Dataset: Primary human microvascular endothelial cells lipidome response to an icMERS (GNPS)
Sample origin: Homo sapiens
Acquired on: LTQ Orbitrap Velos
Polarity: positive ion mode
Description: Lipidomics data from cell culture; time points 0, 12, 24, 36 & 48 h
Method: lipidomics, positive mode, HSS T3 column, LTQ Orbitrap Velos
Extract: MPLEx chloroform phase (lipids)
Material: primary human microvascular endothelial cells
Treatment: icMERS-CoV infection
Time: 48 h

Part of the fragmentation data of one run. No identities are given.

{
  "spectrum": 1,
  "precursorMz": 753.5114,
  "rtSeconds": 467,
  "mz": [377.301, 376.319, 378.284, 736.525, 693.553],
  "intensity": [999, 615, 609, 68, 54]
}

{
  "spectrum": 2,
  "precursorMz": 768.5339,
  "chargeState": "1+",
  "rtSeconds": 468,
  "mz": [393.336, 376.276, 392.238, 751.563, 375.456, 385.407, 750.426, 722.603, 377.238, 733.855, 535.327],
  "intensity": [999, 646, 578, 486, 134, 94, 81, 52, 46, 43, 40]
}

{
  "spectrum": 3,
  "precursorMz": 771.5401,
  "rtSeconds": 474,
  "mz": [754.758, 753.393, 763.125, 396.403, 741.502, 378.311, 376.301, 736.344, 599.953, 666.372, 706.097, 656.201, 395.432, 630.720],
  "intensity": [999, 635, 628, 619, 585, 415, 293, 292, 285, 266, 245, 223, 222, 213]
}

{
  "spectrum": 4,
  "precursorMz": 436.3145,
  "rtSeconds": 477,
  "mz": [377.260, 376.257, 378.264, 371.973, 352.180, 323.390, 101.068, 269.913, 298.039, 97.124, 421.737, 98.089, 191.917],
  "intensity": [999, 154, 122, 61, 60, 57, 56, 55, 53, 52, 52, 50, 47]
}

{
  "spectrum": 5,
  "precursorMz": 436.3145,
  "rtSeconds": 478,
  "mz": [377.236, 418.313, 376.273, 391.180, 419.314, 378.320, 401.179, 373.271, 417.413, 123.128, 404.323, 349.331, 99.101, 263.211],
  "intensity": [999, 492, 360, 276, 264, 206, 83, 81, 70, 66, 66, 50, 46, 44]
}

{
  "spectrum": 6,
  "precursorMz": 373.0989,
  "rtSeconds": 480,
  "mz": [355.289, 317.228, 313.222, 356.247, 354.361, 327.281, 303.079, 315.343, 316.288, 251.257, 290.222, 289.332, 325.190, 331.102],
  "intensity": [999, 718, 473, 261, 207, 141, 139, 89, 88, 84, 80, 71, 71, 70]
}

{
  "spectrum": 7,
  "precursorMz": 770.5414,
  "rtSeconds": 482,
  "mz": [395.377, 753.558, 752.431, 741.279, 394.414, 485.207, 735.603, 762.346, 527.373, 712.740, 713.649, 564.721, 651.227, 235.147],
  "intensity": [999, 637, 604, 478, 462, 208, 204, 202, 181, 178, 163, 162, 158, 145]
}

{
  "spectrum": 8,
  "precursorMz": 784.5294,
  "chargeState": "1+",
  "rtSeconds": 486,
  "mz": [409.406, 755.158, 767.538, 766.594, 408.466, 775.765, 749.660, 208.017, 697.765, 398.303, 748.205, 686.566, 739.607, 376.427],
  "intensity": [999, 593, 342, 279, 224, 183, 171, 152, 148, 144, 136, 120, 112, 112]
}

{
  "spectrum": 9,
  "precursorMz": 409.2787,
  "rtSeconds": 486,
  "mz": [289.104, 123.116, 205.083, 123.080, 149.059, 140.106, 113.059, 255.118, 391.252, 279.160],
  "intensity": [999, 660, 633, 597, 586, 494, 445, 416, 345, 339]
}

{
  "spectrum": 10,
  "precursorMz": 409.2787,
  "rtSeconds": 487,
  "mz": [391.339, 392.322, 349.318, 351.339, 335.282, 394.455, 277.210, 255.179, 309.247, 311.365, 336.254, 363.303, 373.428, 123.158],
  "intensity": [999, 270, 174, 128, 125, 114, 97, 91, 85, 83, 83, 82, 79, 74]
}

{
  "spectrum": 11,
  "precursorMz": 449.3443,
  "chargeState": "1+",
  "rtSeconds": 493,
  "mz": [376.268, 431.329, 393.120, 376.883],
  "intensity": [999, 163, 105, 55]
}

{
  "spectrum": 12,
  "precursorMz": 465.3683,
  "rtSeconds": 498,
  "mz": [447.356, 378.321, 381.343, 376.444, 448.291, 377.320, 375.256, 395.273, 420.419, 419.337, 409.404, 405.343, 380.342, 393.394],
  "intensity": [999, 951, 561, 543, 488, 439, 411, 260, 226, 223, 210, 205, 203, 165]
}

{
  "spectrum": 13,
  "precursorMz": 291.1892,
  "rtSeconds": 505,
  "mz": [273.225, 221.178, 209.086, 169.142, 149.078, 235.248, 245.201, 274.207, 151.131, 263.289, 231.202, 255.180, 123.103, 217.169],
  "intensity": [999, 339, 283, 250, 212, 188, 153, 138, 128, 101, 90, 85, 77, 71]
}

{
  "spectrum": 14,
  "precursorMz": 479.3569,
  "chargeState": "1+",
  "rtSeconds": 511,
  "mz": [102.127, 392.253, 308.195, 103.130, 374.242, 423.131, 193.061, 179.047, 163.052, 104.134, 367.269],
  "intensity": [999, 902, 623, 502, 360, 265, 162, 78, 63, 46, 44]
}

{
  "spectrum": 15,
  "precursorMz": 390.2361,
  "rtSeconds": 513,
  "mz": [306.213, 307.173, 362.299, 372.282, 223.157],
  "intensity": [999, 177, 60, 55, 42]
}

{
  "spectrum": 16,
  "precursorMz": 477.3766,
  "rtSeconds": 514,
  "mz": [376.315, 364.343, 459.405, 460.341, 209.117, 365.311, 439.359, 421.258, 390.324, 432.364, 419.373, 441.366, 458.541, 191.144],
  "intensity": [999, 987, 786, 761, 671, 560, 472, 396, 314, 255, 230, 189, 171, 155]
}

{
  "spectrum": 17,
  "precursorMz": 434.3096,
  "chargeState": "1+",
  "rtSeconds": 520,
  "mz": [416.336, 376.257, 389.221, 417.247, 334.812, 371.340, 350.355, 388.240, 415.410, 122.993, 165.134, 102.108, 399.277, 333.298],
  "intensity": [999, 799, 558, 518, 341, 231, 200, 188, 149, 115, 102, 92, 85, 69]
}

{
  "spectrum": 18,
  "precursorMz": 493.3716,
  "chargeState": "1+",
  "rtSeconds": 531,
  "mz": [392.275, 102.095, 381.355, 475.393, 448.226, 476.312, 435.383, 380.371, 484.842, 433.373, 447.453, 118.110, 457.315],
  "intensity": [999, 922, 371, 360, 140, 116, 109, 87, 73, 71, 64, 51, 50]
}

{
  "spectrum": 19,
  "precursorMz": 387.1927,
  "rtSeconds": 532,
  "mz": [331.129, 387.191, 105.069, 175.015, 275.067, 231.077],
  "intensity": [999, 225, 122, 49, 47, 43]
}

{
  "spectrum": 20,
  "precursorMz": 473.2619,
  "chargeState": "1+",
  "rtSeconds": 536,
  "mz": [464.748, 417.277, 455.338, 408.712, 456.292, 372.241, 360.235, 427.401, 283.171, 428.324, 371.262, 359.180, 361.215, 387.244],
  "intensity": [999, 201, 200, 171, 152, 136, 105, 101, 93, 82, 81, 78, 78, 77]
}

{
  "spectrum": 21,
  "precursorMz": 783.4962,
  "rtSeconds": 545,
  "mz": [392.281, 765.445, 374.328, 766.547, 753.053],
  "intensity": [999, 120, 106, 101, 42]
}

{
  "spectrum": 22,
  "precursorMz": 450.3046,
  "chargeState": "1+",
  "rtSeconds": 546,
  "mz": [442.797, 393.251, 433.307, 392.248, 434.271, 391.296, 386.691, 406.305, 405.276, 415.183, 378.255, 377.183],
  "intensity": [999, 608, 513, 500, 352, 180, 87, 72, 52, 47, 42, 40]
}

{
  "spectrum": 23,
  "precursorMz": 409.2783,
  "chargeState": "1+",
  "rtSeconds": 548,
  "mz": [392.237, 391.291, 394.240, 327.141, 335.916, 349.296, 353.087, 373.295, 326.144, 351.234, 363.246, 123.063, 377.201, 307.259],
  "intensity": [999, 838, 470, 282, 274, 213, 98, 73, 73, 68, 63, 55, 53, 52]
}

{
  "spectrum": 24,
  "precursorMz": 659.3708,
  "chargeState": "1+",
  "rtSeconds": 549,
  "mz": [642.432, 547.401, 641.448, 601.489, 599.450, 520.461, 585.384, 627.426, 612.556, 487.474, 531.313, 527.364, 377.307, 415.394],
  "intensity": [999, 818, 709, 435, 415, 298, 281, 261, 212, 176, 166, 144, 138, 136]
}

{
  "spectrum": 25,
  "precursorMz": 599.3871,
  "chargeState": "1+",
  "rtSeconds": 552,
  "mz": [298.222, 216.155, 467.357, 385.291, 499.393, 184.162, 302.167, 416.217, 581.408, 582.364, 166.193, 159.095, 541.424],
  "intensity": [999, 594, 577, 477, 380, 333, 256, 239, 123, 50, 48, 43, 41]
}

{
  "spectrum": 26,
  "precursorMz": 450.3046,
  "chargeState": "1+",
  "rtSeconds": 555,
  "mz": [392.319, 433.297, 432.423, 405.217],
  "intensity": [999, 709, 178, 76]
}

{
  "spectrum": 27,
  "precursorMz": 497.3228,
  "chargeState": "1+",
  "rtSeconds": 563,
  "mz": [410.296, 479.303, 437.297, 480.380, 452.330, 467.410, 439.362, 461.393, 488.420, 465.407, 423.405, 451.214, 365.309, 409.387],
  "intensity": [999, 890, 443, 384, 240, 214, 212, 173, 170, 150, 133, 112, 111, 107]
}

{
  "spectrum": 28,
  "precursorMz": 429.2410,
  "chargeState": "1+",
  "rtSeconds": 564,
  "mz": [412.248, 420.861, 384.301, 383.307, 317.165, 411.287, 271.177, 316.230, 373.181],
  "intensity": [999, 309, 144, 93, 89, 84, 57, 48, 40]
}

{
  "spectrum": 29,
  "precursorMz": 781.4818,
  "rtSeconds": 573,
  "mz": [390.234, 763.713, 764.625, 736.589, 751.458, 752.283, 409.173, 665.769, 735.500, 406.419, 417.345, 221.180, 721.721, 491.269],
  "intensity": [999, 364, 275, 191, 154, 101, 79, 78, 67, 61, 57, 57, 51, 50]
}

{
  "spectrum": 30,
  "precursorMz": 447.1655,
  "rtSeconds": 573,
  "mz": [391.106, 91.053, 353.186, 105.033, 335.042, 165.090, 227.199, 149.058, 133.085],
  "intensity": [999, 875, 400, 204, 74, 58, 57, 53, 42]
}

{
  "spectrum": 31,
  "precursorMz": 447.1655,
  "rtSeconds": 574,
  "mz": [391.106, 430.371, 429.271, 438.432, 141.181, 341.113, 289.081, 353.257, 233.185, 307.208, 219.194, 387.192, 309.346, 85.118],
  "intensity": [999, 382, 290, 284, 229, 212, 207, 104, 91, 78, 63, 61, 57, 51]
}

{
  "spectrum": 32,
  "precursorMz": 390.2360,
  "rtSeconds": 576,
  "mz": [306.198, 307.102, 362.260],
  "intensity": [999, 176, 56]
}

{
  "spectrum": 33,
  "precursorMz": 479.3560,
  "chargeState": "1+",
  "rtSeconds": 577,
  "mz": [423.131, 392.252, 193.061, 308.195, 163.051, 179.046, 374.242, 161.035, 447.168, 367.069, 165.067, 273.028, 245.093],
  "intensity": [999, 653, 591, 437, 322, 290, 260, 115, 92, 80, 50, 49, 41]
}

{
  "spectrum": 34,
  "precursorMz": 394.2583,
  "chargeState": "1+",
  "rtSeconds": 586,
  "mz": [310.201, 376.248, 309.199, 394.259, 308.195],
  "intensity": [999, 635, 474, 321, 147]
}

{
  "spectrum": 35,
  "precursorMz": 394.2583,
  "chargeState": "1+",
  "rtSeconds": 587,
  "mz": [376.324, 377.311, 310.280, 375.420, 374.342, 309.254],
  "intensity": [999, 157, 102, 64, 55, 50]
}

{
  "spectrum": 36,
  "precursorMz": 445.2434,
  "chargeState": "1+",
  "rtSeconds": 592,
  "mz": [429.296, 437.790, 428.355, 401.300, 387.173, 383.367, 430.134],
  "intensity": [999, 427, 210, 44, 43, 41, 40]
}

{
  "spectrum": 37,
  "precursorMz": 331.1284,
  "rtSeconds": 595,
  "mz": [275.089, 175.053, 313.250, 231.090, 181.047, 227.067, 149.097, 83.095, 209.139, 271.311, 303.369, 295.237, 275.770, 285.323],
  "intensity": [999, 569, 416, 348, 92, 84, 83, 75, 56, 51, 51, 47, 43, 42]
}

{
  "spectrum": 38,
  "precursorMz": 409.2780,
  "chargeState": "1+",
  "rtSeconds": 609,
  "mz": [391.300, 392.302, 373.437, 374.373, 351.263, 349.122, 363.406, 335.307, 287.288, 123.141, 321.383, 251.271],
  "intensity": [999, 493, 86, 73, 71, 62, 60, 58, 54, 47, 45, 40]
}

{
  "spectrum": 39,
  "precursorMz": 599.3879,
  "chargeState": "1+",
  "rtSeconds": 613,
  "mz": [499.295, 216.084, 298.153, 184.123, 599.391, 467.337, 302.205, 385.225, 459.249, 159.017, 582.443, 500.088, 202.120, 543.348],
  "intensity": [999, 947, 602, 579, 534, 459, 391, 161, 113, 65, 61, 50, 48, 41]
}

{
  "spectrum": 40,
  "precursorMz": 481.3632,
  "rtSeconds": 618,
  "mz": [394.260, 90.118, 421.327, 215.103, 449.246, 111.017, 271.157, 345.162, 263.186, 274.197, 218.262, 243.886],
  "intensity": [999, 483, 403, 371, 367, 362, 351, 350, 327, 327, 326, 322]
}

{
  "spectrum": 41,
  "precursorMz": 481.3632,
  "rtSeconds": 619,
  "mz": [394.252, 393.251, 463.345, 472.475, 392.234, 423.349, 421.353, 407.225, 464.298],
  "intensity": [999, 505, 213, 212, 113, 95, 54, 49, 42]
}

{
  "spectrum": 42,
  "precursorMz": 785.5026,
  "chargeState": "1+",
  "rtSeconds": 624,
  "mz": [227.199, 133.085, 139.073, 177.113, 281.194, 577.841, 328.065, 300.177, 393.456, 537.910, 393.322, 291.985],
  "intensity": [999, 260, 112, 65, 59, 50, 47, 46, 44, 43, 42, 41]
}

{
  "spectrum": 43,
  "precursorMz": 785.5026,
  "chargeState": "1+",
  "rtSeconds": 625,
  "mz": [768.700, 393.270, 777.212, 755.384, 394.356, 392.240, 725.620, 227.248, 756.128, 767.701, 375.338, 769.772],
  "intensity": [999, 668, 610, 477, 394, 322, 259, 209, 188, 148, 114, 104]
}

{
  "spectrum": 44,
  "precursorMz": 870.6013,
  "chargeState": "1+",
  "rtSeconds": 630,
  "mz": [685.818, 496.242, 852.725, 853.787, 835.668, 783.679, 341.148, 656.468, 497.167, 826.784, 784.681, 723.286, 586.514, 323.340],
  "intensity": [999, 341, 330, 266, 196, 133, 99, 85, 78, 78, 75, 74, 69, 68]
}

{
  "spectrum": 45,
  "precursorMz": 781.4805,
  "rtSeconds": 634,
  "mz": [390.278, 764.556, 763.603, 736.393, 392.333, 772.230, 723.575, 751.267, 721.484, 526.582, 694.598, 717.700, 325.793, 693.795],
  "intensity": [999, 312, 224, 118, 92, 78, 65, 64, 58, 49, 48, 44, 41, 41]
}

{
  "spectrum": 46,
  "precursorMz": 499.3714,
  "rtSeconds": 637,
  "mz": [184.175, 399.314, 482.406, 490.918, 302.271, 481.353, 116.057, 441.333, 439.332, 425.417, 198.177, 436.277, 454.396, 397.286],
  "intensity": [999, 734, 645, 572, 496, 397, 396, 186, 142, 129, 111, 107, 91, 84]
}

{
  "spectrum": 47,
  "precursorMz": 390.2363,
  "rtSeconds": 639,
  "mz": [306.236, 307.158, 362.367, 223.079],
  "intensity": [999, 167, 54, 45]
}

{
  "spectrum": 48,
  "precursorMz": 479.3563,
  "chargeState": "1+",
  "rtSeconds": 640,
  "mz": [392.252, 308.195, 374.242, 350.240, 367.268, 102.127, 103.130, 250.229, 149.134, 277.310, 342.000, 121.836, 155.175, 281.272],
  "intensity": [999, 748, 412, 163, 136, 107, 69, 65, 55, 55, 53, 47, 45, 44]
}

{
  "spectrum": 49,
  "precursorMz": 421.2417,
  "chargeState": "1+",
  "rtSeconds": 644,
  "mz": [376.258, 291.193, 375.250],
  "intensity": [999, 287, 107]
}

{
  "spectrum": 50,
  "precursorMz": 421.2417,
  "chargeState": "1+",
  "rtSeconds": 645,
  "mz": [319.205, 376.304, 337.186, 375.290, 403.311],
  "intensity": [999, 322, 160, 75, 53]
}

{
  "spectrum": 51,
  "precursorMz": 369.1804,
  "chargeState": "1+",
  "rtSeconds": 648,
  "mz": [313.125, 247.110, 351.252],
  "intensity": [999, 270, 203]
}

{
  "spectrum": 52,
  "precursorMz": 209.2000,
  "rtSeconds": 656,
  "mz": [191.169, 121.158, 153.158, 167.195, 149.072, 182.202, 151.175, 135.105, 165.211, 139.158, 181.192, 123.100],
  "intensity": [999, 387, 289, 286, 243, 226, 134, 96, 90, 71, 61, 49]
}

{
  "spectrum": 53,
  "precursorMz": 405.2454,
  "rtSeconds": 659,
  "mz": [303.180, 375.250, 170.141, 291.193, 169.133, 321.191],
  "intensity": [999, 563, 412, 133, 108, 88]
}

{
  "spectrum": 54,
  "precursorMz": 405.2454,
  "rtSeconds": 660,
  "mz": [303.206, 375.268, 170.133, 387.236, 169.106],
  "intensity": [999, 823, 136, 75, 43]
}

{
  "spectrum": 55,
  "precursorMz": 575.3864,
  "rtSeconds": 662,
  "mz": [558.347, 515.381, 559.407],
  "intensity": [999, 227, 219]
}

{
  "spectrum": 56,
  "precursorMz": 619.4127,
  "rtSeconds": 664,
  "mz": [602.447, 559.418, 601.827, 603.386],
  "intensity": [999, 493, 135, 90]
}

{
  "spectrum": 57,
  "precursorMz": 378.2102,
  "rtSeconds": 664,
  "mz": [333.252, 266.184, 294.142, 140.106, 251.162, 304.232],
  "intensity": [999, 701, 77, 72, 55, 52]
}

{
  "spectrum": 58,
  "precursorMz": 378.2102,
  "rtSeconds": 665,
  "mz": [333.265, 266.191, 360.235, 361.141, 294.010, 304.285, 342.271],
  "intensity": [999, 678, 298, 82, 65, 60, 42]
}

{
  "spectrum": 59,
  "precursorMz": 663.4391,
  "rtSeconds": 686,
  "mz": [646.445, 603.461, 607.455, 551.383],
  "intensity": [999, 601, 532, 109]
}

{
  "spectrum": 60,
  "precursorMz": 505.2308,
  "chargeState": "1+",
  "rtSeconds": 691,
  "mz": [467.410, 487.372, 393.380, 469.540, 447.409, 488.499, 399.240, 418.332, 496.781, 383.162, 227.273, 369.252, 445.385, 486.435],
  "intensity": [999, 728, 420, 287, 183, 170, 119, 107, 102, 101, 89, 84, 81, 70]
}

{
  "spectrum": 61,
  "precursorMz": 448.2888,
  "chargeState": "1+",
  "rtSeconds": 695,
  "mz": [390.232, 439.723, 430.356, 431.309, 420.407, 342.157, 341.281, 403.341, 356.097, 392.377, 290.275, 364.316, 393.187, 289.114],
  "intensity": [999, 251, 238, 185, 168, 147, 84, 82, 75, 67, 63, 57, 54, 52]
}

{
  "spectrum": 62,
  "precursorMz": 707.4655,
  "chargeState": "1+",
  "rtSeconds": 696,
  "mz": [690.491, 647.503, 691.524, 689.670, 699.227],
  "intensity": [999, 927, 339, 93, 55]
}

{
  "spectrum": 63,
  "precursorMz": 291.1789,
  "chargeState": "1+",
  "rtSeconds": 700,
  "mz": [273.206, 235.144, 169.150, 151.103, 179.044, 149.123, 245.306, 249.216, 274.168, 133.114, 207.230, 163.169, 221.262, 217.221],
  "intensity": [999, 438, 332, 262, 150, 92, 76, 61, 60, 59, 51, 51, 46, 45]
}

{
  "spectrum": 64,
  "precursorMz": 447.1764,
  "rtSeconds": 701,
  "mz": [91.053, 105.033, 149.060, 227.199, 111.043, 121.064, 133.085],
  "intensity": [999, 203, 62, 61, 48, 45, 44]
}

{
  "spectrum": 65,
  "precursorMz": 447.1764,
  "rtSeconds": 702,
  "mz": [430.302, 438.420, 429.330, 289.098, 341.111, 141.094, 307.143, 219.157, 389.335, 85.115, 99.034, 309.246, 355.055, 401.374],
  "intensity": [999, 937, 872, 757, 734, 607, 339, 216, 216, 188, 170, 166, 153, 140]
}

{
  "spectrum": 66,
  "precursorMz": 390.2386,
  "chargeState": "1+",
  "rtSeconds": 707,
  "mz": [306.198, 307.153, 362.215],
  "intensity": [999, 163, 54]
}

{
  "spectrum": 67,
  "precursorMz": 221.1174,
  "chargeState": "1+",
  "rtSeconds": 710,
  "mz": [179.106, 221.116, 165.054, 137.059, 193.121, 175.111, 149.059, 147.080, 161.095, 203.106, 151.075, 105.033, 165.091, 203.142],
  "intensity": [999, 883, 830, 123, 107, 98, 97, 81, 80, 76, 72, 53, 52, 45]
}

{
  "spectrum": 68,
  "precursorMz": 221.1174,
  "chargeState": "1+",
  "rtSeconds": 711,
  "mz": [165.096, 203.130, 179.222, 163.158, 175.182, 151.172, 149.132],
  "intensity": [999, 553, 106, 73, 55, 52, 48]
}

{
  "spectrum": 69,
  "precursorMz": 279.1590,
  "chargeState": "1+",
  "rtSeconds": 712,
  "mz": [205.079, 261.215, 149.051, 223.156, 243.221],
  "intensity": [999, 350, 246, 58, 57]
}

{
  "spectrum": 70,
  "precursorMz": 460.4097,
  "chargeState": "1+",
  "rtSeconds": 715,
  "mz": [348.330, 321.314, 140.112, 347.399],
  "intensity": [999, 275, 127, 77]
}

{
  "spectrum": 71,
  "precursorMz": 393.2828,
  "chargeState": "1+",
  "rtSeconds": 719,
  "mz": [309.199, 375.246, 308.195, 337.022, 307.184, 149.059, 333.239, 261.145, 207.112],
  "intensity": [999, 553, 323, 103, 95, 93, 79, 47, 42]
}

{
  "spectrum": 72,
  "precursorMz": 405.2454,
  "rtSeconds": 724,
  "mz": [303.180, 170.141, 375.250, 291.193, 169.133, 321.191, 155.117],
  "intensity": [999, 757, 650, 338, 201, 111, 45]
}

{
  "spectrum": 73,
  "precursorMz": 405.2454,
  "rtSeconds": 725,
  "mz": [303.177, 375.228, 170.131, 387.270, 169.142, 349.112],
  "intensity": [999, 855, 204, 70, 59, 42]
}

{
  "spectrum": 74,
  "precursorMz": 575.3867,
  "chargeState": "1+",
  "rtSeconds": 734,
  "mz": [558.313, 559.355, 515.339],
  "intensity": [999, 286, 224]
}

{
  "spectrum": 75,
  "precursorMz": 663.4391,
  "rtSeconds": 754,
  "mz": [646.404, 603.430, 607.410, 551.396, 655.128],
  "intensity": [999, 621, 429, 138, 56]
}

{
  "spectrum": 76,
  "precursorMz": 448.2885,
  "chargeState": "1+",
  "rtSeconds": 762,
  "mz": [390.253, 439.889, 431.246, 430.193, 403.336],
  "intensity": [999, 178, 122, 122, 41]
}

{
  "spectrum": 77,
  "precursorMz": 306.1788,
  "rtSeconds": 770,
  "mz": [288.219, 223.106, 222.112, 184.192, 289.244, 123.163, 271.249, 250.279, 150.187, 166.150, 260.216, 165.159, 138.170, 180.193],
  "intensity": [999, 952, 571, 417, 338, 234, 110, 107, 107, 103, 93, 88, 86, 82]
}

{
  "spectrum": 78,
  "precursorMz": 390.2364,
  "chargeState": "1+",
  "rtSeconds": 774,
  "mz": [306.239, 307.154, 362.299, 223.120],
  "intensity": [999, 156, 58, 41]
}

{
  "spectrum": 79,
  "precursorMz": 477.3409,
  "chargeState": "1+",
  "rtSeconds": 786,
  "mz": [390.255, 459.461, 460.358, 421.291, 419.444, 417.345],
  "intensity": [999, 212, 101, 90, 49, 42]
}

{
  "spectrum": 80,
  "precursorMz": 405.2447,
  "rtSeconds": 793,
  "mz": [303.180, 170.141, 375.250, 169.133, 291.193, 321.191],
  "intensity": [999, 803, 545, 205, 102, 77]
}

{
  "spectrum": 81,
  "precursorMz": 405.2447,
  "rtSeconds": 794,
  "mz": [303.203, 375.238, 170.147, 169.163, 387.321],
  "intensity": [999, 829, 320, 110, 64]
}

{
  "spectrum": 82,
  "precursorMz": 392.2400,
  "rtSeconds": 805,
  "mz": [392.245, 308.194, 374.242, 307.183, 306.180, 290.181],
  "intensity": [999, 960, 451, 410, 117, 99]
}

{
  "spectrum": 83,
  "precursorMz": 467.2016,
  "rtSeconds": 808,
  "mz": [467.202, 355.078, 311.088, 198.964, 166.158, 242.953, 227.199, 385.267, 228.203],
  "intensity": [999, 321, 107, 53, 39, 37, 34, 25, 18]
}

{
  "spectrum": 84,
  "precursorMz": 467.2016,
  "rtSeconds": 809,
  "mz": [449.325, 355.003, 431.353, 450.361, 385.280, 421.357, 409.295, 458.929, 166.212, 448.339, 407.316, 410.981, 422.283, 393.215],
  "intensity": [999, 250, 241, 218, 204, 197, 146, 141, 139, 122, 97, 90, 83, 81]
}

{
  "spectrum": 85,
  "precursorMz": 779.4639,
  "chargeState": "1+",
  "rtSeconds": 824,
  "mz": [679.593, 762.604, 761.574, 594.672, 770.883, 719.566, 716.518, 433.298, 255.175, 734.505, 721.621, 715.377, 733.456, 753.166],
  "intensity": [999, 958, 545, 443, 406, 321, 255, 235, 211, 201, 197, 169, 169, 167]
}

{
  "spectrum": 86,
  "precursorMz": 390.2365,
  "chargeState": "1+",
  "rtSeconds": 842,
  "mz": [306.197, 307.163, 362.259],
  "intensity": [999, 164, 53]
}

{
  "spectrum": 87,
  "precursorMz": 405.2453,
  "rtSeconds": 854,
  "mz": [303.180, 170.141, 375.250, 169.133, 291.193, 321.191],
  "intensity": [999, 610, 529, 119, 85, 78]
}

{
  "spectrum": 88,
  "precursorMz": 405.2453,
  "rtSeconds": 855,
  "mz": [303.185, 375.237, 170.118, 169.162, 387.301],
  "intensity": [999, 836, 253, 60, 59]
}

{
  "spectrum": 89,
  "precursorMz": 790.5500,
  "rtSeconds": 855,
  "mz": [227.199, 605.547, 133.085],
  "intensity": [999, 176, 135]
}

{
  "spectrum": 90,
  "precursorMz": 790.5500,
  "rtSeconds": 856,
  "mz": [605.572, 773.503, 227.170],
  "intensity": [999, 765, 204]
}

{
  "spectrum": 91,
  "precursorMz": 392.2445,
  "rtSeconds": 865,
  "mz": [392.243, 308.185, 307.183, 306.180, 374.242, 364.250],
  "intensity": [999, 565, 421, 117, 29, 25]
}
